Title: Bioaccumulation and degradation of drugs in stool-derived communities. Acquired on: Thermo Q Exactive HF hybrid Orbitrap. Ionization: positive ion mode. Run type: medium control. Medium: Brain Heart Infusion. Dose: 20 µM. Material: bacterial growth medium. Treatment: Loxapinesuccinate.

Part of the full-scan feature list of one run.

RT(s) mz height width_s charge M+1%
140 209.1285 2.9e6 2 - -
140 305.0665 2.1e6 2 - -
140 227.1522 1.4e6 2 - -
140 425.2757 5.9e5 3 - -
140 586.2636 5.4e5 2 - -
141 295.1653 2.7e6 3 - -
141 300.0417 1.8e6 2 - -
141 332.2182 1.6e6 7 - -
141 548.3075 9.8e5 2 - -
141 334.1793 8.1e5 2 - -
141 286.1400 7.7e5 3 - -
141 728.4077 7.4e5 2 - -
141 313.1433 7.3e5 4 - -
141 264.1110 6.2e5 3 - -
141 330.1661 3.9e6 5 - -
141 203.2232 3.8e6 2 - -
141 90.0554 3.0e6 12 - -
141 196.0969 2.3e6 2 - -
141 618.2586 1.7e6 2 - -
141 360.1919 1.4e6 2 - -
141 550.7926 1.3e6 3 - -
141 230.1520 1.3e6 3 - -
141 171.1129 1.0e6 2 - -
141 292.1658 9.6e5 2 - -
141 146.1652 9.3e5 6 - -
141 359.2290 8.9e5 7 - -
141 607.3812 8.4e5 2 - -
141 327.1427 7.5e5 2 - -
141 803.4419 6.1e5 2 - -
141 171.1494 6.0e5 3 - -
142 69.0703 3.7e6 2 - -
142 233.0436 1.8e6 2 - -
142 588.3500 1.6e6 2 - -
142 631.3454 1.5e6 2 1 32
142 711.3611 1.4e6 2 2 94
142 384.1896 1.1e6 2 - -
142 370.1742 9.2e5 7 - -
142 765.4870 8.4e5 2 - -
142 333.1213 7.9e5 2 - -
142 235.1191 6.2e5 2 - -
142 397.1848 6.1e5 2 - -
142 340.1634 4.5e6 2 - -
142 144.1019 3.5e6 3 - -
142 182.0812 3.0e6 2 - -
142 368.1222 1.8e6 3 - -
142 270.1562 1.5e6 2 - -
142 160.0969 1.4e6 2 - -
142 239.1139 1.1e6 2 - -
142 360.1322 3.2e6 2 - -
142 212.1394 2.6e6 2 - -
142 86.1000 2.3e6 2 - -
142 461.2605 2.1e6 3 - -
142 356.1583 1.7e6 2 - -
142 358.1200 1.6e6 2 - -
142 479.2975 1.2e6 2 - -
142 204.1230 7.3e5 2 - -
142 242.1136 7.2e5 2 - -
142 260.0535 6.3e5 2 - -
142 88.1036 5.5e5 2 - -
143 313.1276 4.6e6 1 - -
143 86.0821 2.6e6 2 - -
143 346.2339 2.4e6 3 - -
143 318.2024 2.0e6 4 - -
143 617.3296 1.9e6 2 - -
143 130.0867 1.2e6 4 - -
143 221.0921 1.2e6 1 - -
143 86.1019 9.2e5 4 - -
143 80.0499 8.5e5 2 - -
143 689.4350 7.7e5 2 - -
143 329.1820 4.3e6 1 - -
143 275.1715 4.1e6 1 - -
143 320.1639 3.6e6 2 - -
143 326.2074 3.5e6 3 - -
143 591.2544 1.9e6 1 - -
143 614.3064 1.6e6 4 - -
143 859.3948 1.5e6 1 - -
143 249.1268 4.7e6 3 - -
143 553.2985 3.7e6 2 - -
143 821.4393 1.7e6 3 - -
143 104.0709 1.7e6 2 - -
144 118.4486 3.2e6 2 - -
144 117.7254 2.2e6 1 - -
144 236.1624 1.8e6 2 - -
144 462.3040 4.4e6 1 - -
144 443.2863 2.9e6 3 - -
144 257.1474 2.5e6 2 - -
144 198.1237 9.4e5 4 - -
145 70.0656 3.4e6 2 - -
145 140.0683 2.6e6 2 - -
145 281.1498 2.1e6 4 - -
145 527.3188 1.6e6 2 - -
145 62.0606 3.5e6 2 - -
145 292.1656 3.5e6 2 - -
145 326.1478 3.1e6 4 - -
145 64.0381 1.1e6 3 - -
145 600.2463 3.3e6 2 - -
145 805.3909 2.8e6 2 1 34
145 673.2958 2.4e6 3 - -
145 300.1919 1.7e6 4 - -
146 208.1808 3.7e6 2 - -
146 224.1394 2.0e6 2 - -
146 518.2643 1.8e6 2 - -
146 243.1089 1.6e6 4 - -
146 366.2025 1.2e6 7 - -
146 383.2290 1.2e6 2 - -
146 389.2396 1.1e6 3 - -
146 330.2135 6.0e5 2 - -
146 102.0553 4.9e6 3 - -
146 151.0579 3.4e6 2 - -
146 276.1343 3.4e6 2 - -
146 747.3382 2.8e6 2 1 57
146 417.2133 2.1e6 3 - -
146 553.3347 2.1e6 4 - -
146 510.3289 2.0e6 2 - -
146 141.0820 1.8e6 2 - -
146 146.0812 1.7e6 2 - -
146 254.1612 1.5e6 2 - -
146 61.0113 1.2e6 2 - -
146 814.4563 1.2e6 2 - -
146 87.0267 1.2e6 2 - -
146 429.2709 1.1e6 4 - -
146 486.2923 1.0e6 2 - -
146 371.1926 1.0e6 5 - -
146 145.0972 8.4e5 2 - -
146 314.2076 7.6e5 3 - -
146 284.1970 7.3e5 2 - -
146 473.2975 7.1e5 2 - -
146 506.2275 6.8e5 1 - -
146 297.1558 4.3e5 3 - -
146 132.1299 4.0e5 4 - -
146 149.0234 3.9e5 3 - -
147 213.1234 4.5e6 5 - -
147 242.1135 2.3e6 3 - -
147 796.3642 1.7e6 3 1 51
147 450.2446 1.3e6 3 - -
147 554.3351 1.2e6 3 - -
147 100.0760 1.2e6 3 - -
147 157.1023 1.0e6 2 - -
147 112.1033 6.2e5 2 - -
147 736.9310 5.6e5 3 - -
147 166.0532 5.1e5 3 - -
147 200.1645 5.1e5 4 - -
147 370.1740 4.9e5 3 - -
147 345.1446 4.4e5 2 - -
147 195.1606 2.9e6 2 - -
147 306.1476 1.6e6 2 - -
147 221.0920 1.5e6 3 - -
147 357.1769 1.1e6 4 - -
147 217.1183 7.8e5 2 - -
147 444.2818 7.0e5 2 - -
147 382.2450 7.0e5 3 - -
147 364.1883 6.7e5 3 - -
147 795.4252 6.6e5 2 - -
147 300.2028 4.9e5 2 - -
147 403.2554 4.7e5 3 - -
147 205.0972 3.9e5 3 - -
147 182.9852 3.4e5 2 - -
148 274.1761 1.9e6 2 - -
148 157.0972 1.8e6 2 - -
148 357.2134 1.6e6 2 - -
148 155.0815 1.5e6 2 - -
148 126.1027 1.3e6 2 - -
148 163.0979 1.3e6 2 - -
148 359.2291 9.8e5 4 - -
148 231.1704 8.9e5 5 - -
148 241.1547 7.3e5 3 - -
148 201.1234 6.4e5 2 - -
148 229.1185 6.0e5 2 - -
148 130.0500 5.8e5 3 - -
148 199.1078 5.8e5 3 - -
148 84.2664 5.6e5 2 - -
148 244.1293 5.3e5 3 - -
148 391.2080 4.5e5 2 - -
148 189.0871 4.4e5 2 - -
148 456.2819 4.3e5 3 - -
148 289.1177 4.1e5 3 - -
148 103.0545 4.0e5 3 - -
148 163.3489 4.0e5 2 - -
148 272.1969 3.9e5 2 - -
148 295.1767 3.8e5 2 - -
148 121.0843 3.7e5 3 - -
148 375.2125 3.7e5 3 - -
148 125.0711 3.6e5 4 - -
148 491.2505 3.5e5 2 - -
148 185.0923 3.5e5 3 - -
148 72.4882 2.9e6 2 - -
148 472.2766 2.1e6 3 1 23
148 330.2026 1.9e6 3 1 20
148 652.9045 1.5e6 2 - -
148 72.4895 1.5e6 2 - -
148 84.0812 1.3e6 3 - -
148 289.1394 1.1e6 2 - -
148 365.1921 1.1e6 3 - -
148 263.1716 8.4e5 2 - -
148 72.5997 8.2e5 2 - -
148 163.1023 8.2e5 2 - -
148 352.1869 6.0e5 4 - -
148 851.5342 5.3e5 2 - -
148 254.1137 4.5e5 3 - -
148 440.2509 4.5e5 2 - -
148 350.1734 4.4e5 3 - -
148 525.3045 4.1e5 2 - -
148 118.5973 4.1e5 2 - -
148 706.3231 3.3e5 3 - -
148 378.2024 4.4e6 3 1 21
148 411.2603 4.3e6 3 1 20
148 286.1762 3.8e6 3 1 15
148 86.0605 1.6e6 3 - -
148 270.1561 1.6e6 5 - -
148 546.2923 1.6e6 3 1 43
148 449.2396 1.4e6 3 - -
148 367.1501 1.3e6 2 - -
148 698.4083 1.2e6 3 1 35
148 103.0869 9.7e5 2 - -
148 218.1025 8.5e5 2 - -
148 302.2075 8.2e5 3 - -
148 415.2553 7.9e5 4 - -
148 158.0812 7.7e5 3 - -
148 447.2271 6.6e5 3 - -
148 147.0896 5.9e5 2 - -
148 723.4406 5.0e5 2 - -
148 226.0823 4.8e5 3 - -
148 176.0917 4.7e5 2 - -
148 257.1495 4.0e5 3 - -
149 659.3402 4.2e6 2 1 31
149 780.3902 3.9e6 2 1 44
149 686.3988 3.7e6 3 1 40
149 181.0972 3.0e6 2 - -
149 130.0864 3.0e6 2 - -
149 245.1609 2.6e6 2 - -
149 245.1245 1.9e6 2 - -
149 245.1498 1.7e6 2 - -
149 373.2446 1.6e6 4 - -
149 187.1078 1.6e6 2 - -
149 354.2001 1.4e6 2 - -
149 262.1188 1.3e6 2 - -
149 470.2976 1.1e6 4 1 27
149 310.1739 1.1e6 2 - -
149 141.0659 1.0e6 2 - -
149 74.9306 8.8e5 1 - -
149 224.1757 8.5e5 2 - -
149 620.2732 7.7e5 1 - -
149 720.3908 7.3e5 1 - -
149 446.2612 7.1e5 2 - -
149 156.0768 6.7e5 2 - -
149 105.0372 5.7e5 2 - -
149 316.1505 4.2e5 3 - -
149 385.2084 4.0e5 2 - -
149 397.2451 3.4e5 2 - -
149 225.1211 3.4e6 3 1 9
149 696.3670 2.4e6 1 - -
149 681.3222 2.2e6 4 - -
149 328.1394 1.2e6 4 1 28
149 89.0713 1.1e6 2 - -
149 122.0636 9.4e5 2 - -
149 183.1129 9.0e5 2 - -
149 555.2454 7.0e5 6 - -
149 562.7921 6.6e5 2 - -
149 311.1216 5.8e5 1 - -
149 588.3031 5.8e5 2 - -
149 284.1005 4.2e5 2 - -
149 202.1227 3.9e5 13 - -
149 251.1378 3.5e5 4 - -
150 551.2999 2.1e6 2 2 69
150 243.1341 1.9e6 3 - -
150 573.2816 1.4e6 2 2 48
150 134.1127 6.1e5 2 - -
150 194.0222 4.1e5 2 - -
150 525.2673 1.3e6 3 1 30
150 730.3625 1.1e6 2 - -
150 259.1031 7.3e5 3 - -
150 798.3492 4.4e5 2 - -
150 300.9884 3.4e5 3 - -
150 247.1031 1.6e6 3 - -
150 607.2753 1.4e6 2 2 65
150 124.0870 1.4e6 7 - -
150 315.0904 1.1e6 3 - -
150 702.8637 1.0e6 3 - -
150 245.0898 9.1e5 2 - -
150 201.0871 8.8e5 3 - -
150 267.0717 7.8e5 2 - -
150 641.2701 7.1e5 4 2 72
150 770.8512 6.7e5 3 - -
150 383.0780 6.7e5 3 - -
150 838.8382 5.7e5 3 - -
150 165.0135 5.3e5 3 - -
150 335.0591 4.9e5 2 - -
150 709.2562 4.4e5 2 2 58
150 105.0426 4.3e5 3 - -
151 245.0510 3.4e6 2 1 8
151 362.0201 3.2e6 2 1 12
151 566.8889 2.5e6 3 - -
151 294.0326 2.3e6 2 1 12
151 313.0383 2.2e6 2 - -
151 381.0259 1.7e6 2 - -
151 547.2491 1.4e6 3 1 25
151 165.0547 1.1e6 3 - -
151 350.1213 7.6e5 3 - -
151 497.9949 6.6e5 2 - -
151 569.2308 6.3e5 3 1 27
151 449.0132 6.0e5 2 - -
151 215.1269 5.7e5 2 - -
151 703.3040 5.4e5 3 1 47
151 132.0034 4.6e5 3 - -
151 403.0466 4.0e5 2 - -
151 517.0009 3.9e5 2 - -
151 565.9822 3.9e5 2 - -
151 675.2628 3.7e5 3 2 88
151 725.2858 3.3e5 3 - -
151 434.0001 4.5e6 2 1 11
151 498.9015 4.0e6 3 1 12
151 87.0444 2.9e6 1 - -
151 501.9876 2.8e6 2 1 9
151 86.0604 2.4e6 1 - -
151 569.9751 1.9e6 2 - -
151 634.8762 1.6e6 3 - -
151 301.1108 1.3e6 2 - -
151 136.0758 1.2e6 3 - -
151 637.9622 1.0e6 2 - -
151 430.0075 9.5e5 2 - -
151 437.0859 8.7e5 2 - -
151 505.0734 6.3e5 2 - -
151 705.9501 6.1e5 2 - -
151 573.0612 5.2e5 2 - -
151 773.9369 5.1e5 2 - -
151 369.0984 4.9e5 2 - -
151 203.0767 4.7e5 2 - -
151 236.1120 4.6e5 2 - -
151 327.0905 4.1e5 3 - -
151 312.0408 3.9e5 3 - -
151 101.0035 3.5e5 3 - -
151 126.1367 3.1e6 3 - -
151 185.1149 2.5e6 4 - -
151 236.0716 1.6e6 4 - -
151 176.0658 1.4e6 3 - -
151 80.1314 9.1e5 2 - -
151 170.1005 9.1e5 2 - -
151 523.2119 5.9e5 2 - -
151 218.1516 5.7e5 4 - -
151 541.1679 4.4e5 2 - -
151 577.2265 4.2e5 3 - -
151 163.0473 3.8e5 2 - -
151 244.0534 3.4e5 2 - -
152 146.1176 3.8e6 4 1 11
152 369.0624 1.4e6 2 - -
152 277.1136 1.1e6 4 - -
152 345.1011 9.9e5 2 - -
152 399.2353 9.0e5 3 - -
152 119.0836 7.8e5 3 - -
152 206.0400 7.4e5 2 - -
152 296.1585 6.6e5 4 - -
152 437.0498 5.8e5 2 - -
152 331.0852 5.4e5 3 - -
152 434.2456 4.9e5 4 - -
152 519.1864 4.8e5 2 - -
152 449.0498 4.5e5 2 - -
152 274.0276 4.4e5 2 - -
152 402.1242 4.3e5 3 - -
152 513.2327 4.2e5 3 - -
152 233.0874 4.4e6 3 1 8
152 301.0748 2.9e6 2 1 13
152 377.9762 2.3e6 3 - -
152 497.2045 1.7e6 3 1 20
152 180.0744 1.5e6 3 - -
152 216.0220 1.3e6 3 - -
152 521.1597 1.1e6 2 1 33
152 313.0748 9.3e5 3 - -
152 513.9513 7.9e5 2 - -
152 284.0095 7.7e5 2 - -
152 263.0981 7.2e5 3 - -
152 340.1846 5.9e5 3 - -
152 581.9385 5.9e5 2 - -
152 381.0621 5.6e5 2 - -
152 431.9843 5.5e5 2 - -
152 275.0615 5.0e5 3 - -
152 424.2170 4.7e5 4 - -
152 589.1470 4.4e5 2 - -
152 351.9970 4.2e5 2 - -
152 304.1245 4.1e5 3 - -
152 517.0370 3.7e5 2 - -
152 343.0490 3.5e5 2 - -
153 148.0345 3.2e6 3 - -
153 228.0220 2.7e6 2 - -
153 296.0095 2.0e6 2 - -
153 445.9636 1.6e6 2 - -
153 255.1317 1.5e6 4 - -
153 363.9971 6.5e5 2 - -
153 376.1870 9.4e5 5 - -
153 491.2507 7.7e5 3 - -
153 398.1278 5.1e5 3 - -
153 461.0135 4.7e5 2 - -
153 384.1122 3.5e5 5 - -
153 475.2225 3.3e6 3 1 20
153 626.2800 1.9e6 2 1 34
153 499.1777 1.9e6 3 - -
153 311.0590 1.8e6 2 - -
153 225.0347 1.5e6 2 - -
153 274.1763 1.0e6 4 - -
153 380.1430 9.7e5 3 - -
153 393.0258 9.5e5 2 - -
